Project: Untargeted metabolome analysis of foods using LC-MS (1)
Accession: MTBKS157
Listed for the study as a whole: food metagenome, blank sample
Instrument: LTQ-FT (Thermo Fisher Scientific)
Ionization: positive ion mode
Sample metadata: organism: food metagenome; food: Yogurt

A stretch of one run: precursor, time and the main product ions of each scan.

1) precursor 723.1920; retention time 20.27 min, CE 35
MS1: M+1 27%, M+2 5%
10 to 30%: 257.142 627.149. 30 to 70%: 462.302 553.282 660.669. over 70%: 591.236 595.855 689.077.

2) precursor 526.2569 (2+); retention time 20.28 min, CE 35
up to 10%: 279.096 354.709 402.779 408.278 425.854 435.363 443.644 444.314 461.839 477.531 516.625 559.387 703.651 704.464 722.355 723.430 755.523 757.023 757.725 774.591 850.347 851.464 904.668. 10 to 30%: 469.324 476.659 773.535. 30 to 70%: 509.068. over 70%: 517.768.

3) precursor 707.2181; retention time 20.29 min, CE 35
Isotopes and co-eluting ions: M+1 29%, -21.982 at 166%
over 70%: 365.286.

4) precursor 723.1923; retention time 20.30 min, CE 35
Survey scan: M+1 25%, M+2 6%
up to 10%: 232.811. 10 to 30%: 363.172 487.043 504.441 622.823 658.409 687.530. over 70%: 381.289 576.284.

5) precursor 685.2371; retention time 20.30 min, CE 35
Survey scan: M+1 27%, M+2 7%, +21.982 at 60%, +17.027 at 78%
10 to 30%: 238.082 649.366. 30 to 70%: 343.983 431.353 528.667. over 70%: 432.364 577.726 585.086.

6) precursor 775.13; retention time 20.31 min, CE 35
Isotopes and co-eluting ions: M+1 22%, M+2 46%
up to 10%: 496.421 505.127 506.335 515.481 535.798 618.983 694.799 719.505 757.510. 10 to 30%: 523.324 531.462. 30 to 70%: 541.387 739.053. over 70%: 559.281.

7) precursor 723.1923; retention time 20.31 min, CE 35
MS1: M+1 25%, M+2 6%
10 to 30%: 413.317 563.204. 30 to 70%: 231.971 553.968 627.349 706.243 707.307. over 70%: 383.325.

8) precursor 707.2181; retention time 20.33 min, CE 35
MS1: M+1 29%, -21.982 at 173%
over 70%: 365.191.

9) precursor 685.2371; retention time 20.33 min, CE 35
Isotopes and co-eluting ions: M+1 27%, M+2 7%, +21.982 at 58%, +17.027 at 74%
up to 10%: 326.113 343.914 632.421. 10 to 30%: 560.079 622.424 642.822 660.036. 30 to 70%: 487.728 586.844 626.992. over 70%: 528.494 667.937.

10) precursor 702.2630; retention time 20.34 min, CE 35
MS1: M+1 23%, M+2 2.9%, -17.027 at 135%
10 to 30%: 282.096. 30 to 70%: 458.507 520.977 523.174 661.867. over 70%: 453.068 685.086 686.572.

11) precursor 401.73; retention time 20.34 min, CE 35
up to 10%: 142.976 190.973 218.993 292.154 293.322 303.177 351.815 357.654 364.250 368.967 373.382 378.736 387.258 388.900. 10 to 30%: 244.237 299.274 392.401. over 70%: 393.160.

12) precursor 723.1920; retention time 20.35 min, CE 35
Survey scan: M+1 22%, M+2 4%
10 to 30%: 251.179 360.287 364.278 445.133 678.647. 30 to 70%: 383.127 386.217 533.205 591.035 616.945 627.236 675.445 707.656. over 70%: 688.898.

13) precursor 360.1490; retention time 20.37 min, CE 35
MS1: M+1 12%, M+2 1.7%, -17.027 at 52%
up to 10%: 162.977 270.963 288.745 306.085 306.845 324.257. 10 to 30%: 324.869. over 70%: 342.842.

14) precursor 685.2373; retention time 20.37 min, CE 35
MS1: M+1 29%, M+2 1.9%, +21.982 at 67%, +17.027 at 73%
10 to 30%: 339.001 504.737 514.010 586.720 593.217 627.772 648.734. 30 to 70%: 289.138 341.247 343.224. over 70%: 324.939 626.949 666.912.

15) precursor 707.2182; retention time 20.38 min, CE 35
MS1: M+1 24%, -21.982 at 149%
over 70%: 365.243.

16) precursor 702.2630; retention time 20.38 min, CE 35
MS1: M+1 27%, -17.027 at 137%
10 to 30%: 493.002. 30 to 70%: 562.933 571.693 614.441 685.237. over 70%: 685.887.

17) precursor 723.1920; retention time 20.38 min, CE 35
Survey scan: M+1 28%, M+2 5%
30 to 70%: 381.167 536.023. over 70%: 382.139 486.463 523.055 552.916 634.167.

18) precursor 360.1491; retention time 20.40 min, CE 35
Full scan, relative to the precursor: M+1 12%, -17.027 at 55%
10 to 30%: 324.889. over 70%: 342.888.

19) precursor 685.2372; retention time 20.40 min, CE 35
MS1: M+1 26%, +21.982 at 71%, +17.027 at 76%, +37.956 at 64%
up to 10%: 460.021 468.339 486.811 504.318 528.271 565.417 648.450. 10 to 30%: 324.984 521.965 587.254 614.564. 30 to 70%: 343.119 636.247. over 70%: 667.091.

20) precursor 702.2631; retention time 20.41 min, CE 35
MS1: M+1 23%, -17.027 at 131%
10 to 30%: 458.380 543.316 583.204. 30 to 70%: 325.686 686.678. over 70%: 686.006.

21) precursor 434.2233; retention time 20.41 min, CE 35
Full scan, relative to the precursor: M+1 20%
up to 10%: 147.116 163.990 199.085 269.890 288.130 381.377 398.106 398.927. 10 to 30%: 216.181 217.116. over 70%: 234.154 416.287.

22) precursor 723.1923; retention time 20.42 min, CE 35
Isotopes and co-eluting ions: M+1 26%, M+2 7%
10 to 30%: 462.267 464.160 552.915. 30 to 70%: 381.217 382.107 481.248 601.319. over 70%: 658.473 659.503.

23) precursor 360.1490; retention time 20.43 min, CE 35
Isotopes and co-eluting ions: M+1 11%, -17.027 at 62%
up to 10%: 162.931 180.792 306.224 306.885 324.376. 10 to 30%: 325.016. over 70%: 342.956.

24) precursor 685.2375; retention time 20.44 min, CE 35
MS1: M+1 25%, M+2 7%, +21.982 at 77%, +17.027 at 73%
10 to 30%: 179.255 486.904. 30 to 70%: 666.773. over 70%: 342.558 504.933.

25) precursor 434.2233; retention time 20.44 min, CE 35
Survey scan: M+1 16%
up to 10%: 147.033 199.105 217.150 288.202 398.180. 10 to 30%: 216.092. over 70%: 234.155 416.273.

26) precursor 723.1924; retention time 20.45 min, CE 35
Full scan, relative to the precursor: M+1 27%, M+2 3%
up to 10%: 703.124. 10 to 30%: 462.334 577.398. 30 to 70%: 659.636 674.632. over 70%: 381.026.

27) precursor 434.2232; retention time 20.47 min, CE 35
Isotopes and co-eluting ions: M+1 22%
up to 10%: 147.015 199.079 216.037 217.113 288.213 398.133 399.150. over 70%: 234.078 416.227.

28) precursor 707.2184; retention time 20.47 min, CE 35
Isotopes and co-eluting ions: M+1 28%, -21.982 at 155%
up to 10%: 537.040. 30 to 70%: 366.161. over 70%: 365.141.

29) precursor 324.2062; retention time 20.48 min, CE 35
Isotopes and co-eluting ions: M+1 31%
up to 10%: 212.079. over 70%: 268.238.

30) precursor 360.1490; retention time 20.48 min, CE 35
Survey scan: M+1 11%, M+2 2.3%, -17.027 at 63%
up to 10%: 161.144 202.028 213.107 222.117 272.108 290.184 308.188 314.982 320.992 323.718 329.408 349.046 349.886 351.924. 10 to 30%: 260.198 325.880 353.140. over 70%: 344.129.

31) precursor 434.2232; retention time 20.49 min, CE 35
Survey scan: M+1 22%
up to 10%: 146.938 199.934 215.832 218.157 220.797 232.893 288.888 316.997 398.063 403.249 411.386 418.174. 10 to 30%: 217.177 397.095 399.040. 30 to 70%: 234.135 235.046 416.247. over 70%: 417.292.

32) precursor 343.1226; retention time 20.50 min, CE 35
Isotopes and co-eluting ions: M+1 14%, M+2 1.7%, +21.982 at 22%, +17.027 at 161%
up to 10%: 144.929 163.060 202.995 313.074 318.248. 10 to 30%: 324.315 327.032 331.657. over 70%: 325.009.

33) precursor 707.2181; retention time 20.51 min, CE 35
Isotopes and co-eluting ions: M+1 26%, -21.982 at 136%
up to 10%: 267.260 506.957. 30 to 70%: 366.296. over 70%: 365.258.

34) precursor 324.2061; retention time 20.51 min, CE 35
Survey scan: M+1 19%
up to 10%: 212.127. over 70%: 268.239.

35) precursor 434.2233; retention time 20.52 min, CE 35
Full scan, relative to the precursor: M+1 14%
up to 10%: 147.027 148.021 199.109 216.192 217.150 218.170 288.045 289.180 382.310 397.063 399.317. 30 to 70%: 235.145 416.332. over 70%: 234.078 417.314.

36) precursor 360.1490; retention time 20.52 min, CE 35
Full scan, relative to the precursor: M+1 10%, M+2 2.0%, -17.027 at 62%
up to 10%: 138.124 162.920 213.242 222.180 242.086 249.200 253.806 259.177 260.049 289.803 307.786 332.871 352.162. 10 to 30%: 326.031. over 70%: 344.037.

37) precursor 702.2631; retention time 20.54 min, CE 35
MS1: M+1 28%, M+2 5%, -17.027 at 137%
30 to 70%: 275.533 443.606 460.141 573.361. over 70%: 604.291.

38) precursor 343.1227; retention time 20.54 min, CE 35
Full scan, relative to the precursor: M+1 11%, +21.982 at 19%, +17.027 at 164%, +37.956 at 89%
up to 10%: 271.001 306.677 334.839. 10 to 30%: 162.986 327.170. over 70%: 324.888.

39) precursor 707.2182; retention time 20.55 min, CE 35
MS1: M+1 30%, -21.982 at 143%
30 to 70%: 366.300. over 70%: 365.243.

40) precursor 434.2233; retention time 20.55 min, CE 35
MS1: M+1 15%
up to 10%: 147.053 148.168 199.023 216.244 217.991 287.925 289.145 338.921 397.308 399.085. 10 to 30%: 217.153. 30 to 70%: 235.112 416.425. over 70%: 234.101 417.335.

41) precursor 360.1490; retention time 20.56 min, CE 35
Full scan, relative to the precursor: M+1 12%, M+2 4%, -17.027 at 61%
up to 10%: 150.953 163.045 199.959 203.029 212.965 213.978 215.092 280.166 281.276 289.277 301.070 315.070 350.007 351.327 353.341. 10 to 30%: 307.739 326.027 329.927 343.064. over 70%: 343.968.

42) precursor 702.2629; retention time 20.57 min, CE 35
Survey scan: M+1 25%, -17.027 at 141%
10 to 30%: 217.247 670.633. 30 to 70%: 534.115 685.325. over 70%: 604.386 611.934.

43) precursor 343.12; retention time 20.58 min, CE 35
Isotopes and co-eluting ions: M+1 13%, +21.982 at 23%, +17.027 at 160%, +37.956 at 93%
up to 10%: 162.976 270.912 288.700 295.725 306.922 314.998 323.306 336.698 337.405. 10 to 30%: 327.100. over 70%: 324.906.

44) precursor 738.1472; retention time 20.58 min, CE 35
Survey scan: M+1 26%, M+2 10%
up to 10%: 395.933 439.401 535.157 558.020 560.490 582.275 613.396 619.337 664.982 701.228 703.493. 10 to 30%: 618.278 720.209 721.078. over 70%: 456.242.

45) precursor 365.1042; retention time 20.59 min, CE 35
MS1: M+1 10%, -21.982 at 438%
up to 10%: 185.060 245.084 274.981 335.192. 10 to 30%: 202.928 306.104 353.386. 30 to 70%: 347.190. over 70%: 305.142.

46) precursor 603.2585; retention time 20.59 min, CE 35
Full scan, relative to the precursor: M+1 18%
10 to 30%: 337.228 343.099. 30 to 70%: 392.264. over 70%: 261.099.

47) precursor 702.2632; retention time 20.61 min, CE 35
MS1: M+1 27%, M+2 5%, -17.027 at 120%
10 to 30%: 685.100. 30 to 70%: 304.000 359.770 586.453 658.543 665.604 666.310. over 70%: 637.626.

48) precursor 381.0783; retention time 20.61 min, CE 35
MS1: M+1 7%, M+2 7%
up to 10%: 147.013 232.881 293.114 318.393 334.963 348.917 350.156. 10 to 30%: 185.218 226.241 231.198 321.253 362.446 364.297. 30 to 70%: 335.790. over 70%: 365.444.

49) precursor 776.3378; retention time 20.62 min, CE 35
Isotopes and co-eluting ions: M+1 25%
up to 10%: 367.085 452.200 456.151 498.890 757.464. 10 to 30%: 352.412 560.304 561.454 740.042. 30 to 70%: 559.302. over 70%: 541.378.

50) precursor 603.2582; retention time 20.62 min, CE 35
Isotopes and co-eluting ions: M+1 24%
up to 10%: 187.144 279.002 397.161 483.442 570.621 573.597 585.150. 10 to 30%: 470.566. over 70%: 261.157.

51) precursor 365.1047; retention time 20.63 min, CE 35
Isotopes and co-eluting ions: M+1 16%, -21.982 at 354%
up to 10%: 184.978 203.117 215.788 245.218 275.253 283.749 306.175 329.128 335.317 343.916 348.017. 10 to 30%: 353.370. over 70%: 305.088 347.223.
